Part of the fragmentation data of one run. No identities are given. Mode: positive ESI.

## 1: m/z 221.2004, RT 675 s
109.079 / 67; 113.093 / 34; 123.109 / 97; 125.033 / 85; 133.153 / 38; 135.041 / 29; 137.138 / 50; 139.139 / 39; 147.091 / 22; 149.149 / 36; 150.134 / 28; 156.949 / 25; 161.062 / 104; 163.188 / 184; 164.199 / 62; 164.996 / 26; 175.218 / 225; 179.089 / 129; 185.091 / 22; 193.111 / 103; 203.136 / 999; 204.159 / 85

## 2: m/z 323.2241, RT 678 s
122.955 / 89; 136.995 / 57; 153.051 / 46; 165.152 / 43; 168.106 / 172; 169.103 / 98; 177.039 / 45; 178.975 / 92; 182.167 / 86; 183.104 / 56; 195.004 / 57; 207.126 / 42; 209.103 / 77; 223.145 / 196; 225.222 / 79; 235.090 / 131; 249.130 / 39; 259.213 / 44; 261.213 / 96; 263.077 / 272; 265.093 / 198; 277.136 / 181; 281.178 / 93; 287.191 / 147; 295.175 / 75; 304.281 / 85; 305.173 / 999; 306.087 / 45

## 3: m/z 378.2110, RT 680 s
97.064 / 999; 99.044 / 887; 111.081 / 539; 113.060 / 612; 115.075 / 484; 123.080 / 831; 131.071 / 553; 136.891 / 373; 141.091 / 593; 156.102 / 368; 274.215 / 470; 360.177 / 575

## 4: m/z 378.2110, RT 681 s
85.106 / 74; 97.107 / 180; 98.943 / 232; 101.071 / 161; 111.030 / 115; 112.983 / 144; 114.958 / 162; 123.071 / 150; 124.103 / 83; 141.060 / 190; 149.059 / 64; 157.071 / 118; 183.066 / 84; 248.157 / 135; 251.176 / 72; 285.204 / 72; 290.114 / 70; 297.044 / 80; 304.179 / 67; 318.175 / 115; 319.212 / 82; 320.245 / 68; 336.262 / 67; 342.382 / 158; 343.232 / 193; 346.203 / 147; 360.337 / 999; 361.214 / 683

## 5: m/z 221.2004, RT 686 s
109.007 / 24; 111.054 / 51; 113.016 / 172; 121.053 / 41; 123.104 / 68; 125.134 / 79; 132.933 / 174; 136.994 / 95; 149.149 / 60; 151.072 / 40; 152.176 / 25; 160.965 / 302; 161.937 / 60; 163.045 / 300; 164.135 / 87; 165.158 / 227; 175.128 / 388; 177.166 / 395; 178.038 / 36; 179.151 / 264; 185.180 / 44; 193.063 / 212; 203.101 / 999; 203.979 / 111

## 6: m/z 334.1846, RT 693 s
97.050 / 475; 99.025 / 162; 101.069 / 556; 109.109 / 155; 111.035 / 151; 112.986 / 229; 114.996 / 270; 123.003 / 150; 125.000 / 104; 131.062 / 131; 139.114 / 80; 141.133 / 137; 149.085 / 180; 157.101 / 83; 165.134 / 99; 167.000 / 207; 169.069 / 390; 171.125 / 397; 187.171 / 84; 204.112 / 122; 257.213 / 124; 271.224 / 120; 274.193 / 179; 298.347 / 74; 299.226 / 175; 315.226 / 110; 316.218 / 453; 317.184 / 999

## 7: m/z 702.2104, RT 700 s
90.062 / 44; 100.130 / 41; 133.085 / 69; 133.841 / 52; 149.045 / 96; 169.084 / 55; 173.970 / 44; 207.030 / 54; 223.063 / 265; 229.185 / 40; 249.194 / 42; 256.893 / 49; 264.306 / 43; 266.997 / 63; 281.049 / 277; 285.008 / 229; 291.814 / 45; 299.060 / 217; 341.017 / 277; 355.069 / 999; 359.027 / 286; 359.254 / 41; 371.099 / 53; 419.281 / 57; 429.087 / 138; 437.008 / 42; 439.924 / 48; 630.786 / 46

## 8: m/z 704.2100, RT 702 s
223.030 / 198; 224.079 / 70; 225.064 / 142; 281.012 / 82; 283.129 / 64; 297.172 / 116; 299.036 / 127; 355.191 / 125; 356.078 / 78; 357.053 / 244; 371.082 / 314; 372.080 / 205; 373.122 / 315; 429.154 / 241; 430.092 / 213; 431.081 / 607; 445.097 / 406; 446.102 / 347; 447.092 / 953; 464.063 / 57; 521.238 / 95; 619.401 / 47; 653.135 / 140; 667.546 / 44; 668.439 / 267; 669.191 / 999; 686.579 / 133; 687.424 / 50

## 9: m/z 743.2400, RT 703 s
184.115 / 130; 305.960 / 190; 311.340 / 207; 312.370 / 114; 421.321 / 105; 423.237 / 185; 437.138 / 144; 444.718 / 110; 487.434 / 105; 541.242 / 134; 555.153 / 111; 597.425 / 330; 613.396 / 280; 633.811 / 124; 645.568 / 210; 658.346 / 299; 659.142 / 137; 667.251 / 146; 682.288 / 181; 683.358 / 506; 684.529 / 157; 685.508 / 160; 700.192 / 127; 707.355 / 182; 724.688 / 296; 725.459 / 999; 726.628 / 330; 731.647 / 107

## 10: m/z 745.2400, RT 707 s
184.024 / 140; 369.108 / 104; 411.270 / 87; 425.232 / 103; 441.273 / 95; 557.409 / 132; 559.590 / 103; 589.453 / 96; 597.428 / 79; 615.458 / 113; 647.515 / 112; 651.504 / 122; 655.292 / 82; 656.665 / 79; 657.510 / 91; 659.452 / 116; 660.513 / 124; 671.722 / 137; 684.198 / 86; 685.419 / 322; 686.504 / 108; 687.368 / 141; 689.496 / 111; 701.282 / 123; 709.547 / 116; 726.664 / 148; 727.540 / 999; 728.613 / 381

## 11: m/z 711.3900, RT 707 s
128.895 / 63; 133.086 / 250; 177.112 / 97; 197.220 / 63; 209.074 / 90; 339.171 / 176; 369.181 / 181; 409.201 / 73; 456.129 / 76; 567.312 / 79; 597.271 / 327; 602.635 / 75; 606.005 / 83; 653.335 / 999; 687.888 / 74

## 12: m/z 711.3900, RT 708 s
351.304 / 23; 407.374 / 26; 457.434 / 23; 491.406 / 22; 505.159 / 24; 523.432 / 24; 535.517 / 35; 553.319 / 27; 578.917 / 24; 581.532 / 88; 613.447 / 22; 623.454 / 47; 625.409 / 25; 626.386 / 62; 629.346 / 32; 648.336 / 25; 651.386 / 115; 653.405 / 999; 667.367 / 76; 693.486 / 78; 703.011 / 30

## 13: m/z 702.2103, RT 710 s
149.045 / 85; 211.943 / 41; 223.064 / 305; 225.043 / 79; 225.766 / 39; 266.998 / 90; 281.050 / 301; 285.009 / 279; 292.067 / 41; 299.060 / 206; 315.749 / 38; 341.017 / 310; 354.111 / 51; 355.069 / 999; 359.027 / 349; 364.865 / 53; 371.096 / 47; 429.087 / 93; 483.467 / 44; 512.484 / 53; 552.711 / 46; 589.257 / 50; 591.144 / 49; 607.217 / 48; 619.397 / 59

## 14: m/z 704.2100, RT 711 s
207.007 / 64; 223.101 / 202; 224.142 / 48; 281.280 / 66; 297.107 / 101; 298.227 / 55; 299.132 / 79; 315.015 / 67; 355.102 / 172; 356.156 / 200; 357.087 / 187; 371.231 / 219; 372.195 / 238; 373.068 / 242; 429.109 / 225; 430.157 / 192; 431.134 / 540; 445.148 / 302; 446.295 / 332; 447.138 / 649; 520.270 / 56; 521.253 / 125; 619.419 / 87; 653.221 / 125; 667.881 / 131; 669.129 / 999; 686.657 / 131; 695.177 / 83

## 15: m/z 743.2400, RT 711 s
184.037 / 137; 253.112 / 142; 311.328 / 269; 467.248 / 153; 497.306 / 110; 499.398 / 107; 521.110 / 112; 537.511 / 114; 553.393 / 141; 597.531 / 121; 611.553 / 146; 613.425 / 484; 615.568 / 118; 623.697 / 136; 627.414 / 106; 654.858 / 115; 658.189 / 273; 659.169 / 199; 683.330 / 455; 684.454 / 240; 685.570 / 363; 697.485 / 110; 699.092 / 217; 707.426 / 143; 708.501 / 264; 724.739 / 243; 725.591 / 999; 726.664 / 538

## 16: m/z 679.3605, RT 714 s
182.967 / 61; 280.192 / 59; 287.005 / 79; 335.011 / 66; 355.207 / 86; 360.101 / 76; 367.277 / 58; 380.317 / 92; 398.020 / 123; 407.249 / 86; 423.201 / 64; 451.277 / 140; 463.272 / 115; 473.329 / 82; 523.152 / 82; 537.325 / 62; 549.378 / 112; 577.593 / 76; 595.018 / 66; 599.473 / 64; 605.223 / 139; 607.018 / 57; 619.395 / 128; 620.327 / 115; 621.306 / 197; 649.383 / 129; 661.459 / 687; 662.462 / 999

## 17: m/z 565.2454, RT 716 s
215.117 / 42; 241.165 / 45; 271.186 / 102; 279.094 / 58; 335.160 / 189; 453.135 / 71; 509.198 / 999

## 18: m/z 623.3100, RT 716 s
147.117 / 24; 148.120 / 13; 189.164 / 9; 190.167 / 6; 223.052 / 6; 239.046 / 7; 244.997 / 18; 246.000 / 6; 295.109 / 11; 296.112 / 10; 321.029 / 6; 322.032 / 6; 377.091 / 15; 378.094 / 21; 379.096 / 9; 433.153 / 92; 434.156 / 174; 435.159 / 116; 567.255 / 7; 623.315 / 999

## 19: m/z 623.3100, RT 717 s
215.082 / 45; 222.955 / 52; 241.102 / 50; 271.131 / 72; 272.167 / 74; 273.212 / 56; 279.028 / 61; 280.067 / 46; 295.164 / 54; 322.068 / 51; 335.126 / 57; 336.214 / 86; 337.189 / 58; 352.179 / 47; 377.087 / 90; 378.061 / 110; 379.094 / 44; 433.121 / 497; 434.138 / 999; 435.116 / 487; 454.093 / 98; 455.111 / 55; 509.156 / 43; 510.163 / 236; 511.169 / 325; 565.215 / 43; 566.248 / 280; 567.229 / 795

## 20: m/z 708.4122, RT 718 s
193.047 / 48; 377.397 / 61; 407.319 / 35; 421.320 / 43; 443.065 / 44; 470.289 / 38; 471.225 / 42; 507.866 / 40; 578.533 / 33; 587.382 / 32; 609.006 / 34; 619.564 / 124; 620.467 / 35; 621.451 / 999; 622.328 / 30; 623.404 / 117; 631.494 / 37; 632.304 / 52; 635.196 / 42; 649.225 / 142; 650.430 / 127; 662.203 / 61; 671.987 / 51; 673.188 / 54; 675.657 / 38; 689.875 / 154; 690.847 / 169; 691.635 / 225

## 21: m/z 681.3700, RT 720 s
222.941 / 23; 262.308 / 134; 345.241 / 21; 423.228 / 28; 475.340 / 22; 494.296 / 20; 500.559 / 150; 501.496 / 32; 508.795 / 24; 518.523 / 68; 519.433 / 23; 549.446 / 22; 551.309 / 29; 566.236 / 37; 593.264 / 32; 599.223 / 20; 607.478 / 45; 621.300 / 434; 622.348 / 999; 623.284 / 48; 639.374 / 52; 645.561 / 21; 662.965 / 46; 663.569 / 110; 664.550 / 29; 673.045 / 178

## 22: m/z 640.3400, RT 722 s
133.086 / 999; 134.070 / 56; 147.132 / 59; 177.112 / 314; 221.137 / 76; 279.172 / 78; 369.061 / 66; 458.461 / 60; 584.254 / 135; 636.106 / 60

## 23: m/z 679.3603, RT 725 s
251.197 / 70; 261.204 / 77; 299.202 / 89; 337.292 / 72; 371.190 / 82; 379.180 / 67; 437.376 / 76; 444.227 / 137; 473.297 / 57; 479.231 / 64; 547.060 / 122; 549.346 / 130; 561.291 / 88; 562.637 / 62; 589.161 / 84; 597.417 / 80; 618.460 / 133; 619.384 / 68; 620.229 / 163; 621.616 / 73; 623.304 / 64; 633.309 / 105; 635.101 / 58; 645.835 / 111; 655.407 / 124; 661.000 / 98; 661.675 / 424; 662.537 / 999

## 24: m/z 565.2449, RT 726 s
215.095 / 40; 241.172 / 43; 271.184 / 107; 279.128 / 57; 335.155 / 191; 453.130 / 67; 509.213 / 999; 547.439 / 24

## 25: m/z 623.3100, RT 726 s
147.117 / 12; 148.120 / 7; 189.163 / 5; 244.997 / 12; 296.114 / 10; 377.090 / 8; 378.094 / 17; 379.094 / 8; 433.153 / 40; 434.156 / 114; 435.158 / 119; 511.185 / 8; 567.251 / 10; 623.315 / 999

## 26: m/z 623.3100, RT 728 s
216.107 / 25; 241.187 / 31; 242.191 / 52; 243.169 / 44; 271.211 / 74; 272.206 / 88; 273.188 / 54; 279.129 / 34; 280.068 / 32; 335.164 / 79; 336.233 / 95; 337.194 / 84; 433.221 / 20; 434.231 / 59; 435.200 / 53; 454.287 / 23; 455.222 / 35; 509.320 / 24; 510.240 / 177; 511.226 / 328; 563.295 / 30; 565.328 / 28; 566.329 / 273; 567.299 / 999; 605.295 / 33; 615.065 / 26

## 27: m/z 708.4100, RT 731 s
435.312 / 126; 437.246 / 238; 464.434 / 105; 529.012 / 104; 554.269 / 102; 558.266 / 168; 569.880 / 110; 576.177 / 126; 578.369 / 220; 579.997 / 152; 592.088 / 116; 610.613 / 123; 621.434 / 111; 623.333 / 373; 632.699 / 151; 634.207 / 131; 635.157 / 112; 645.435 / 159; 648.474 / 365; 649.399 / 348; 650.401 / 286; 651.315 / 123; 664.941 / 106; 672.254 / 127; 673.615 / 169; 674.412 / 129; 690.240 / 689; 691.424 / 999

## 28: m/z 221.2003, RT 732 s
87.118 / 41; 95.077 / 77; 109.038 / 67; 113.098 / 27; 123.031 / 61; 127.085 / 46; 133.099 / 68; 135.090 / 75; 151.084 / 84; 159.193 / 64; 161.099 / 424; 161.882 / 41; 163.161 / 138; 164.103 / 25; 164.992 / 83; 171.164 / 31; 175.113 / 384; 177.032 / 42; 179.132 / 230; 179.987 / 41; 185.207 / 70; 193.122 / 181; 203.118 / 999; 204.053 / 43

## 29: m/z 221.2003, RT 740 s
95.022 / 65; 109.062 / 88; 111.054 / 21; 112.986 / 33; 123.110 / 31; 125.091 / 21; 133.148 / 121; 135.092 / 35; 137.019 / 28; 145.082 / 23; 147.073 / 43; 159.175 / 84; 161.070 / 100; 163.142 / 221; 165.064 / 55; 175.154 / 228; 179.189 / 134; 193.104 / 64; 203.104 / 999; 204.086 / 69

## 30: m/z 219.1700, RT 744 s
81.084 / 38; 83.100 / 58; 121.042 / 57; 123.081 / 56; 125.153 / 111; 131.129 / 46; 135.128 / 334; 139.094 / 53; 147.122 / 47; 149.032 / 167; 158.050 / 45; 159.033 / 682; 160.030 / 145; 160.949 / 497; 163.162 / 787; 167.189 / 22; 172.020 / 53; 173.109 / 260; 175.178 / 97; 177.206 / 722; 178.083 / 100; 184.046 / 56; 191.191 / 705; 201.223 / 999; 202.035 / 42

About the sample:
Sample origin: Homo sapiens
MS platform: LTQ Velos ETD
Clinical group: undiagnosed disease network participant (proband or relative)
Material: blood plasma
Method: LC-MS/MS lipidomics positive mode
Data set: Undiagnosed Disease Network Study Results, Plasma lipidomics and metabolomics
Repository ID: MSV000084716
